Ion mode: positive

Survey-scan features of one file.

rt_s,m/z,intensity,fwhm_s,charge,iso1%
911,618.383,2.4e1,3,-,-
911,773.446,2.0e1,4,-,-
911,615.355,1.7e1,7,-,-
911,497.244,1.5e1,4,-,-
911,472.303,1.5e1,2,-,-
911,536.480,5.4e1,13,-,-
911,617.362,5.2e1,5,-,-
911,515.318,5.2e1,5,-,-
911,560.461,4.1e1,4,-,-
911,245.874,3.6e1,9,-,-
911,646.562,3.1e1,8,-,-
911,381.198,2.8e1,4,-,-
911,658.573,2.3e1,4,-,-
911,579.520,2.2e1,7,-,-
911,628.534,1.8e1,4,-,-
911,640.539,1.5e1,4,-,-
912,599.370,3.8e1,4,-,-
912,546.450,3.2e1,11,-,-
912,872.426,2.2e1,5,-,-
912,547.459,1.9e1,10,-,-
912,680.625,1.9e1,4,-,-
912,304.959,1.3e1,2,-,-
912,845.421,1.3e1,4,-,-
912,145.958,5.4e1,11,-,-
912,453.753,3.1e1,7,-,-
912,102.511,1.5e1,12,-,-
913,471.299,5.1e1,3,-,-
913,610.569,4.7e1,4,-,-
913,637.586,2.3e1,4,-,-
913,579.512,2.2e1,3,-,-
913,552.507,4.7e1,5,-,-
913,548.472,4.2e1,5,-,-
913,661.590,2.0e1,3,-,-
913,656.544,1.8e1,2,-,-
913,113.968,1.8e1,4,-,-
913,642.519,1.6e1,3,-,-
914,602.511,3.6e1,6,1,56
914,648.582,3.2e1,8,-,-
914,482.443,2.4e1,5,-,-
914,494.779,2.3e1,3,-,-
914,593.543,2.1e1,4,-,-
914,825.490,3.1e1,6,-,-
914,551.483,2.7e1,7,-,-
914,565.505,2.6e1,6,-,-
914,256.905,2.5e1,4,-,-
914,530.204,1.6e1,5,-,-
914,603.374,1.4e1,6,-,-
915,824.475,6.7e1,8,-,-
915,100.015,6.1e1,35,-,-
915,117.963,2.4e1,11,-,-
915,470.447,1.7e1,6,-,-
915,101.074,6.1e1,6,-,-
915,314.263,4.3e1,9,-,-
915,596.559,4.2e1,8,-,-
915,650.604,3.9e1,12,-,-
915,558.456,2.6e1,5,-,-
915,623.584,2.3e1,4,-,-
915,103.962,2.3e1,9,-,-
915,649.592,1.6e1,3,-,-
916,636.587,4.4e1,6,-,-
916,632.567,3.8e1,11,-,-
916,138.981,3.1e1,13,-,-
916,186.975,6.0e1,8,-,-
916,594.547,4.9e1,13,-,-
916,512.486,3.4e1,15,-,-
916,560.475,3.2e1,6,-,-
916,646.563,3.1e1,3,-,-
916,535.464,2.1e1,4,-,-
917,471.293,7.7e1,10,-,-
917,973.467,5.8e1,4,-,-
917,509.230,2.8e1,7,-,-
917,551.505,2.6e1,4,-,-
917,765.401,2.4e1,7,-,-
917,522.463,5.5e1,29,-,-
917,578.511,5.2e1,8,-,-
917,648.592,4.2e1,9,-,-
917,101.510,4.0e1,24,-,-
917,572.453,3.1e1,4,-,-
917,265.241,2.6e1,4,-,-
917,537.479,2.6e1,4,-,-
917,492.410,2.3e1,5,-,-
917,611.581,2.2e1,6,-,-
918,562.496,5.4e1,4,-,-
918,610.569,4.5e1,3,-,-
918,142.991,4.4e1,27,-,-
918,658.573,3.3e1,5,-,-
918,652.623,3.0e1,5,-,-
918,505.209,2.6e1,5,-,-
918,156.992,2.0e1,5,-,-
918,700.607,1.6e1,5,-,-
918,101.966,1.4e1,8,-,-
918,507.429,1.3e1,6,-,-
918,644.550,3.1e1,5,-,-
918,554.137,2.9e1,3,-,-
918,114.018,2.3e1,16,-,-
918,110.022,2.2e1,7,-,-
918,518.443,2.2e1,4,-,-
918,675.596,1.7e1,4,-,-
918,457.284,1.3e1,5,-,-
919,548.482,5.5e1,10,-,-
919,624.581,3.1e1,3,-,-
919,666.627,2.6e1,7,-,-
919,357.283,2.4e1,5,-,-
919,615.197,4.3e1,3,-,-
919,588.495,3.6e1,4,-,-
919,582.546,3.6e1,3,-,-
919,582.173,3.4e1,5,-,-
919,532.454,2.7e1,4,-,-
919,513.263,2.4e1,4,-,-
919,991.461,1.6e1,4,-,-
920,599.367,5.2e1,6,-,-
920,633.364,4.4e1,4,-,-
920,539.497,3.4e1,5,-,-
920,546.461,3.0e1,8,-,-
920,672.589,2.9e1,4,-,-
920,614.510,2.7e1,3,-,-
920,480.432,2.2e1,5,-,-
920,422.321,1.8e1,7,-,-
920,600.374,7.6e1,4,-,-
920,243.877,6.9e1,10,-,-
920,182.962,5.6e1,10,-,-
920,617.362,5.5e1,4,-,-
920,223.980,4.9e1,14,-,-
920,648.580,4.3e1,6,-,-
920,284.899,4.1e1,10,-,-
920,579.522,3.7e1,9,-,-
920,553.503,3.7e1,8,-,-
920,525.487,2.8e1,3,-,-
920,616.365,2.8e1,3,-,-
920,567.521,2.6e1,3,-,-
920,674.606,2.3e1,6,-,-
920,615.361,2.0e1,2,-,-
921,552.502,6.0e1,7,-,-
921,606.549,4.8e1,16,-,-
921,608.566,4.7e1,10,-,-
921,568.537,4.6e1,10,-,-
921,512.480,4.2e1,7,-,-
921,506.436,3.4e1,6,-,-
921,565.507,3.0e1,4,-,-
921,167.988,2.6e1,10,-,-
921,563.494,2.5e1,15,-,-
921,678.641,2.2e1,5,-,-
921,597.574,1.9e1,4,-,-
921,470.432,1.4e1,4,-,-
921,427.275,6.8e1,11,-,-
921,576.500,5.2e1,17,-,-
921,604.535,5.2e1,15,-,-
921,145.953,4.1e1,5,-,-
921,644.565,3.5e1,4,-,-
921,498.466,3.2e1,15,-,-
921,670.575,2.1e1,6,-,-
922,529.209,5.5e1,5,-,-
922,524.480,5.2e1,18,-,-
922,602.514,3.9e1,6,-,-
922,537.488,3.2e1,8,-,-
922,601.502,2.3e1,4,-,-
922,787.406,1.9e1,5,-,-
922,610.573,5.0e1,4,-,-
922,618.547,4.8e1,17,-,-
922,100.962,2.9e1,12,-,-
922,786.414,2.6e1,3,-,-
922,535.471,2.1e1,7,-,-
922,156.993,1.9e1,3,-,-
922,313.894,1.8e1,4,-,-
922,110.019,1.7e1,8,-,-
923,510.462,5.2e1,11,-,-
923,660.587,3.5e1,11,-,-
923,549.477,3.4e1,6,-,-
923,644.552,3.2e1,5,-,-
923,623.574,2.5e1,3,-,-
923,103.962,2.0e1,5,-,-
923,687.598,1.8e1,5,-,-
923,603.525,1.7e1,3,-,-
923,124.968,1.6e1,8,-,-
923,609.138,1.4e1,5,-,-
923,700.602,1.3e1,3,-,-
923,578.521,5.5e1,8,-,-
923,534.458,5.2e1,7,-,-
923,496.448,4.1e1,14,-,-
923,591.220,3.3e1,5,-,-
923,569.527,1.7e1,4,-,-
924,590.517,5.4e1,19,-,-
924,554.525,5.3e1,10,-,-
924,630.548,3.7e1,4,-,-
924,223.983,3.6e1,4,-,-
924,337.258,2.4e1,4,-,-
924,686.604,2.0e1,5,-,-
924,649.588,1.9e1,3,-,-
924,256.908,1.8e1,4,-,-
924,158.965,1.4e1,6,-,-
924,580.533,6.4e1,23,-,-
924,650.602,4.8e1,7,-,-
924,596.565,4.5e1,9,-,-
924,633.562,3.2e1,5,-,-
924,384.250,1.6e1,5,-,-
924,499.466,1.4e1,5,-,-
925,540.509,5.4e1,4,-,-
925,630.534,4.0e1,4,-,-
925,593.534,2.7e1,7,-,-
925,494.772,1.8e1,5,-,-
925,928.160,1.4e1,8,-,-
925,927.170,1.3e1,5,-,-
925,733.385,7.3e1,4,-,-
925,560.473,4.4e1,5,1,49
925,506.447,3.3e1,6,-,-
925,245.870,2.8e1,4,-,-
925,746.677,1.9e1,6,-,-
926,733.395,7.7e1,6,-,-
926,608.555,5.8e1,7,1,55
926,827.423,4.3e1,8,-,-
926,314.263,3.5e1,5,-,-
926,453.749,2.8e1,8,-,-
926,583.556,2.8e1,7,-,-
926,484.452,2.6e1,13,-,-
926,702.623,2.3e1,10,-,-
926,643.550,1.5e1,3,-,-
926,185.979,1.4e1,4,-,-
926,582.561,4.8e1,3,-,-
926,735.388,1.8e1,6,-,-
926,103.966,1.7e1,5,-,-
926,718.666,1.7e1,7,-,-
926,113.968,1.5e1,3,-,-
927,383.252,6.0e1,11,-,-
927,145.956,4.2e1,7,-,-
927,532.443,3.4e1,12,-,-
927,607.549,3.3e1,9,-,-
927,652.610,3.2e1,7,-,-
927,553.512,3.0e1,5,-,-
927,605.540,2.9e1,5,-,-
927,167.992,1.4e1,4,-,-
927,647.575,3.9e1,7,-,-
927,560.484,3.7e1,4,-,-
927,676.617,3.7e1,5,-,-
927,165.992,3.3e1,9,-,-
927,678.624,3.3e1,4,-,-
927,471.299,3.3e1,4,-,-
927,586.480,2.8e1,7,-,-
927,614.510,2.7e1,5,-,-
928,608.566,5.2e1,5,-,-
928,529.212,4.7e1,9,-,-
928,223.980,3.6e1,4,-,-
928,577.502,3.4e1,9,-,-
928,101.015,3.4e1,4,-,-
928,633.546,2.9e1,4,-,-
928,453.749,2.8e1,8,-,-
928,523.455,2.6e1,4,-,-
928,138.988,1.7e1,4,-,-
928,146.982,3.0e1,13,-,-
928,284.902,2.9e1,5,-,-
928,505.226,1.7e1,3,-,-
928,571.447,1.6e1,3,-,-
929,729.363,5.7e1,5,1,39
929,575.491,3.8e1,7,-,-
929,623.586,3.6e1,7,-,-
929,165.989,3.2e1,15,-,-
929,101.012,2.9e1,8,-,-
930,182.959,6.1e1,7,-,-
930,594.547,5.4e1,9,-,-
930,646.563,4.5e1,5,-,-
930,480.418,2.7e1,11,-,-
930,657.573,2.6e1,5,-,-
930,544.459,2.2e1,6,-,-
930,619.559,2.1e1,4,-,-
930,675.601,2.0e1,6,-,-
930,767.404,1.6e1,6,-,-
930,674.588,3.5e1,8,-,-
930,654.527,2.1e1,5,-,-
930,625.600,2.0e1,3,-,-
930,544.441,1.9e1,6,-,-
930,927.164,1.5e1,6,-,-
930,530.427,1.5e1,2,-,-
931,334.292,7.1e1,4,-,-
931,578.524,6.5e1,4,-,-
931,588.509,5.2e1,3,-,-
931,650.597,4.3e1,4,-,-
931,614.522,3.8e1,3,-,-
931,494.427,3.0e1,6,-,-
931,570.536,2.8e1,4,-,-
931,590.511,5.8e1,11,1,61
931,423.293,5.1e1,3,-,-
931,522.464,5.0e1,9,-,-
931,498.464,3.7e1,5,-,-
931,827.404,3.5e1,3,-,-
931,541.514,2.0e1,4,-,-
931,653.610,1.9e1,5,-,-
931,215.121,1.3e1,11,-,-
931,513.483,1.3e1,6,-,-
932,576.507,6.2e1,10,-,-
932,572.481,3.7e1,8,1,58
932,690.622,3.3e1,8,-,-
932,518.439,2.7e1,9,-,-
932,580.155,1.6e1,6,-,-
932,507.423,1.5e1,5,-,-
932,529.203,3.6e1,4,-,-
932,630.533,3.6e1,7,-,-
932,496.441,3.4e1,4,-,-
932,542.523,2.8e1,9,-,-
932,138.981,2.6e1,10,-,-
932,511.455,2.6e1,4,-,-
932,514.494,2.0e1,3,-,-
932,494.772,1.4e1,4,-,-
933,551.499,4.2e1,5,-,-
933,565.508,3.7e1,8,-,-
933,579.521,3.6e1,8,-,-
933,706.635,2.5e1,6,-,-
933,117.960,1.9e1,6,-,-
933,726.618,1.4e1,4,-,-
933,524.474,6.6e1,11,-,-
933,636.590,6.1e1,19,1,48
933,186.975,5.7e1,5,-,-
933,634.579,5.7e1,11,-,-
933,546.460,4.1e1,7,-,-
933,619.543,4.1e1,2,-,-
933,521.450,2.7e1,15,-,-
933,561.472,2.3e1,15,-,-
933,100.959,2.0e1,9,-,-
933,665.606,2.0e1,4,-,-
933,486.466,1.4e1,4,-,-
934,592.532,6.2e1,20,-,-
934,548.474,5.8e1,8,-,-
934,593.532,4.1e1,6,-,-
934,573.467,2.0e1,3,-,-
934,391.270,1.3e1,4,-,-
934,620.552,6.4e1,4,-,-
934,582.543,4.9e1,7,-,-
934,508.449,3.9e1,7,-,-
934,496.452,3.4e1,8,-,-
934,712.612,2.4e1,4,-,-
934,625.585,2.3e1,5,-,-
934,136.021,1.4e1,11,-,-
935,595.549,2.7e1,6,-,-
935,594.236,1.8e1,3,-,-
935,110.021,1.6e1,4,-,-
935,534.460,4.6e1,12,-,-
935,660.577,4.0e1,4,-,-
935,662.603,3.9e1,6,-,-
935,508.240,3.8e1,4,-,-
935,644.553,3.7e1,9,-,-
935,553.516,3.7e1,3,-,-
935,506.429,2.9e1,9,-,-
936,538.492,7.4e1,31,1,49
936,144.985,5.7e1,4,-,-
936,616.364,5.5e1,4,-,-
936,649.362,4.9e1,4,1,40
936,662.593,4.4e1,5,-,-
936,621.571,3.5e1,7,-,-
936,619.379,2.9e1,5,-,-
936,609.571,2.8e1,5,-,-
936,628.524,2.7e1,3,-,-
936,181.118,2.3e1,6,-,-
936,687.598,2.0e1,4,-,-
936,615.355,6.0e1,5,-,-
936,338.321,5.2e1,10,-,-
936,145.956,4.1e1,22,-,-
936,572.463,3.8e1,2,-,-
936,673.573,1.6e1,4,-,-
937,554.519,5.9e1,13,-,-
937,616.542,4.7e1,3,-,-
937,406.302,4.5e1,4,-,-
937,529.216,3.9e1,7,-,-
937,642.538,3.1e1,5,-,-
937,381.214,3.1e1,5,-,-
937,704.647,2.7e1,11,-,-
937,730.661,1.6e1,4,-,-
937,562.486,6.8e1,22,1,48
937,243.880,4.3e1,5,-,-
937,520.441,3.1e1,4,-,-
937,663.613,2.8e1,5,-,-
938,574.489,4.8e1,8,-,-
938,621.559,3.4e1,6,-,-
938,484.453,3.2e1,3,-,-
938,692.650,2.8e1,8,-,-
938,535.457,2.5e1,11,-,-
938,611.582,2.5e1,5,-,-
938,284.904,2.4e1,6,-,-
938,245.867,2.4e1,5,-,-
938,734.661,2.0e1,3,-,-
938,533.449,1.3e1,5,-,-
938,578.515,7.8e1,9,-,-
938,550.495,6.9e1,8,-,-
938,560.475,4.6e1,7,-,-
938,273.156,2.8e1,7,-,-
938,523.463,2.8e1,4,-,-
938,103.963,1.8e1,5,-,-
938,687.583,1.5e1,3,-,-
939,700.611,3.4e1,6,-,-
939,536.474,6.9e1,16,-,-
939,182.963,4.8e1,6,-,-
939,186.976,4.5e1,17,-,-
939,555.518,3.2e1,6,-,-
939,762.694,1.8e1,5,-,-
939,449.234,1.6e1,6,-,-
940,602.517,6.0e1,11,-,-
940,703.618,1.8e1,4,-,-
940,524.485,5.5e1,5,-,-
940,526.490,4.7e1,10,-,-
940,598.549,3.8e1,5,-,-
940,702.628,2.6e1,4,-,-
940,514.486,2.1e1,7,-,-
940,679.643,2.1e1,4,-,-
